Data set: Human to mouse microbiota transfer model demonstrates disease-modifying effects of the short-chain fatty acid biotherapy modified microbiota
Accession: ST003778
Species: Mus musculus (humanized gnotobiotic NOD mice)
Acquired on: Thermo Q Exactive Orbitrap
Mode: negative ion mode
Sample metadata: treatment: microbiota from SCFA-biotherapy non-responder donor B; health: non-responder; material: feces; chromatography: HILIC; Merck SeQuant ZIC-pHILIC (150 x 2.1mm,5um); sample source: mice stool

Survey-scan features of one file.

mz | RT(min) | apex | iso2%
191.020 | 10.53 | 5.1e5 | -
207.992 | 10.53 | 4.5e5 | -
339.155 | 10.53 | 4.3e5 | -
464.133 | 10.53 | 2.8e5 | -
344.098 | 10.53 | 2.8e5 | -
394.162 | 10.53 | 2.7e5 | -
332.098 | 10.53 | 2.6e5 | -
281.066 | 10.53 | 2.4e5 | -
313.152 | 10.54 | 1.9e6 | -
513.315 | 10.54 | 5.7e5 | -
141.056 | 10.54 | 5.1e5 | -
245.078 | 10.54 | 4.9e5 | -
258.145 | 10.54 | 3.9e5 | -
249.087 | 10.54 | 3.0e5 | -
144.066 | 10.54 | 3.0e5 | -
217.082 | 10.54 | 2.9e5 | -
202.072 | 10.56 | 2.2e6 | -
114.019 | 10.56 | 1.2e6 | -
227.039 | 10.56 | 1.1e6 | -
180.044 | 10.56 | 8.8e5 | -
229.108 | 10.56 | 5.5e5 | -
307.049 | 10.56 | 5.0e5 | -
356.145 | 10.56 | 4.2e5 | -
390.139 | 10.56 | 3.4e5 | -
309.059 | 10.56 | 3.0e5 | -
402.139 | 10.56 | 2.7e5 | -
181.572 | 10.57 | 8.8e5 | -
201.051 | 10.57 | 8.4e5 | -
345.080 | 10.57 | 8.1e5 | -
181.087 | 10.57 | 6.8e5 | -
90.971 | 10.57 | 4.6e5 | -
364.127 | 10.57 | 3.7e5 | -
314.123 | 10.57 | 2.7e5 | -
185.057 | 10.59 | 9.3e5 | -
166.957 | 10.59 | 7.5e5 | -
253.103 | 10.59 | 5.5e5 | -
329.135 | 10.59 | 5.1e5 | -
248.123 | 10.59 | 4.1e5 | -
346.161 | 10.59 | 3.8e5 | -
376.161 | 10.60 | 8.6e5 | -
145.050 | 10.60 | 8.0e5 | -
248.017 | 10.60 | 6.5e5 | -
277.129 | 10.60 | 5.3e5 | -
121.058 | 10.60 | 4.6e5 | -
121.041 | 10.60 | 4.5e5 | -
234.098 | 10.60 | 4.3e5 | -
301.104 | 10.60 | 3.5e5 | -
112.040 | 10.60 | 2.8e5 | -
99.045 | 10.60 | 2.7e5 | -
243.123 | 10.62 | 1.4e6 | -
172.025 | 10.62 | 6.5e5 | -
161.033 | 10.62 | 4.6e5 | -
333.028 | 10.62 | 4.2e5 | -
180.052 | 10.62 | 4.2e5 | -
211.062 | 10.62 | 4.0e5 | -
447.217 | 10.62 | 3.5e5 | -
326.088 | 10.62 | 3.4e5 | -
429.198 | 10.62 | 3.3e5 | -
171.066 | 10.62 | 3.2e5 | -
299.150 | 10.62 | 2.9e5 | -
237.098 | 10.63 | 2.5e6 | -
421.130 | 10.63 | 5.0e5 | -
184.033 | 10.63 | 4.8e5 | -
262.036 | 10.63 | 4.2e5 | -
209.103 | 10.63 | 3.8e5 | -
257.103 | 10.63 | 3.8e5 | -
227.103 | 10.63 | 3.3e5 | -
140.978 | 10.63 | 3.3e5 | -
108.050 | 10.63 | 3.1e5 | -
370.060 | 10.65 | 1.5e6 | -
243.017 | 10.65 | 9.9e5 | -
213.077 | 10.65 | 6.4e5 | -
167.002 | 10.65 | 5.5e5 | -
194.093 | 10.65 | 4.2e5 | -
96.970 | 10.65 | 4.2e5 | -
343.235 | 10.65 | 4.0e5 | -
316.151 | 10.65 | 3.7e5 | -
117.019 | 10.65 | 3.5e5 | -
345.130 | 10.65 | 3.2e5 | -
530.150 | 10.66 | 1.4e6 | -
165.066 | 10.66 | 9.6e5 | -
173.093 | 10.66 | 5.6e5 | -
294.098 | 10.66 | 3.3e5 | -
339.072 | 10.68 | 7.8e5 | -
295.104 | 10.68 | 7.1e5 | -
164.002 | 10.68 | 6.2e5 | -
480.131 | 10.68 | 4.4e5 | -
214.082 | 10.68 | 4.1e5 | -
130.051 | 10.68 | 3.4e5 | -
149.045 | 10.69 | 2.4e6 | -
238.072 | 10.69 | 2.3e6 | -
237.061 | 10.69 | 2.0e6 | -
151.040 | 10.69 | 1.5e6 | -
162.077 | 10.69 | 1.0e6 | -
85.029 | 10.69 | 2.8e5 | -
180.981 | 10.71 | 1.8e6 | -
146.046 | 10.71 | 1.4e6 | -
306.119 | 10.71 | 1.2e6 | -
205.035 | 10.71 | 1.1e6 | -
239.023 | 10.71 | 9.4e5 | -
258.061 | 10.71 | 9.3e5 | -
229.082 | 10.71 | 6.1e5 | -
309.107 | 10.71 | 4.3e5 | -
308.081 | 10.72 | 1.1e6 | -
215.082 | 10.72 | 8.8e5 | -
316.103 | 10.72 | 7.8e5 | -
245.114 | 10.72 | 6.8e5 | -
134.061 | 10.74 | 9.7e5 | -
93.045 | 10.74 | 8.1e5 | -
123.045 | 10.74 | 6.1e5 | -
188.035 | 10.75 | 2.8e6 | -
438.104 | 10.75 | 2.4e6 | -
341.147 | 10.75 | 1.9e6 | -
432.060 | 10.75 | 1.7e6 | -
184.097 | 10.75 | 9.0e5 | -
263.023 | 10.75 | 7.3e5 | -
169.017 | 10.75 | 6.2e5 | -
123.056 | 10.75 | 5.9e5 | -
221.012 | 10.75 | 4.8e5 | -
141.030 | 10.75 | 4.7e5 | -
289.140 | 10.77 | 1.0e6 | -
197.056 | 10.77 | 8.0e5 | -
223.082 | 10.77 | 6.3e5 | -
227.054 | 10.77 | 6.1e5 | -
153.029 | 10.78 | 1.1e6 | -
293.114 | 10.78 | 1.0e6 | -
180.066 | 10.78 | 8.0e5 | -
206.124 | 10.78 | 7.7e5 | -
279.109 | 10.78 | 7.1e5 | -
217.035 | 10.78 | 6.5e5 | -
266.103 | 10.78 | 5.6e5 | -
195.033 | 10.78 | 5.4e5 | -
94.980 | 10.80 | 2.2e6 | -
303.072 | 10.80 | 2.2e6 | -
398.054 | 10.80 | 1.9e6 | -
166.054 | 10.80 | 1.5e6 | -
434.075 | 10.80 | 1.4e6 | -
371.117 | 10.80 | 1.3e6 | -
392.098 | 10.80 | 1.0e6 | -
368.098 | 10.80 | 9.3e5 | -
132.045 | 10.80 | 6.1e5 | -
120.045 | 10.80 | 4.7e5 | -
274.093 | 10.81 | 2.6e6 | -
474.126 | 10.81 | 1.8e6 | -
135.066 | 10.81 | 1.7e6 | -
125.899 | 10.81 | 1.3e6 | -
428.118 | 10.81 | 1.2e6 | -
457.062 | 10.81 | 9.2e5 | -
118.029 | 10.81 | 6.7e5 | -
268.020 | 10.83 | 2.4e6 | -
476.118 | 10.83 | 1.7e6 | -
264.073 | 10.83 | 9.7e5 | -
144.045 | 10.83 | 9.4e5 | -
196.061 | 10.83 | 8.9e5 | -
140.049 | 10.83 | 6.7e5 | -
96.960 | 10.83 | 6.4e5 | -
318.083 | 10.83 | 5.9e5 | -
92.066 | 10.83 | 5.9e5 | -
115.003 | 10.83 | 5.5e5 | -
147.032 | 10.84 | 2.4e6 | -
187.061 | 10.84 | 1.9e6 | -
244.019 | 10.84 | 1.6e6 | -
363.129 | 10.84 | 1.2e6 | -
192.998 | 10.84 | 9.8e5 | -
171.102 | 10.84 | 9.6e5 | -
115.040 | 10.84 | 5.2e5 | -
127.040 | 10.84 | 4.6e5 | -
307.065 | 10.86 | 1.7e6 | -
162.063 | 10.86 | 5.6e5 | -
150.103 | 10.86 | 5.6e5 | -
128.071 | 10.86 | 5.2e5 | -
169.050 | 10.87 | 1.4e6 | -
194.093 | 10.87 | 1.1e6 | -
93.045 | 10.87 | 9.5e5 | -
325.114 | 10.87 | 8.9e5 | -
308.081 | 10.87 | 8.9e5 | -
248.077 | 10.87 | 8.8e5 | -
188.100 | 10.87 | 6.7e5 | -
250.039 | 10.87 | 6.6e5 | -
283.093 | 10.87 | 6.2e5 | -
433.088 | 10.89 | 9.3e5 | -
114.019 | 10.89 | 6.0e5 | -
358.149 | 10.89 | 5.3e5 | -
272.125 | 10.90 | 1.7e6 | -
266.089 | 10.90 | 1.6e6 | -
192.005 | 10.90 | 1.3e6 | -
351.055 | 10.90 | 1.2e6 | -
248.112 | 10.90 | 1.1e6 | -
227.201 | 10.90 | 5.7e5 | -
191.011 | 10.90 | 4.9e5 | -
389.155 | 10.92 | 1.6e6 | -
276.098 | 10.92 | 7.2e5 | -
277.217 | 10.92 | 4.8e5 | -
180.066 | 10.92 | 4.5e5 | -
563.139 | 10.93 | 2.4e6 | -
365.098 | 10.93 | 1.4e6 | -
131.035 | 10.93 | 1.4e6 | -
289.055 | 10.93 | 1.3e6 | -
342.118 | 10.93 | 5.9e5 | -
436.124 | 10.93 | 5.6e5 | -
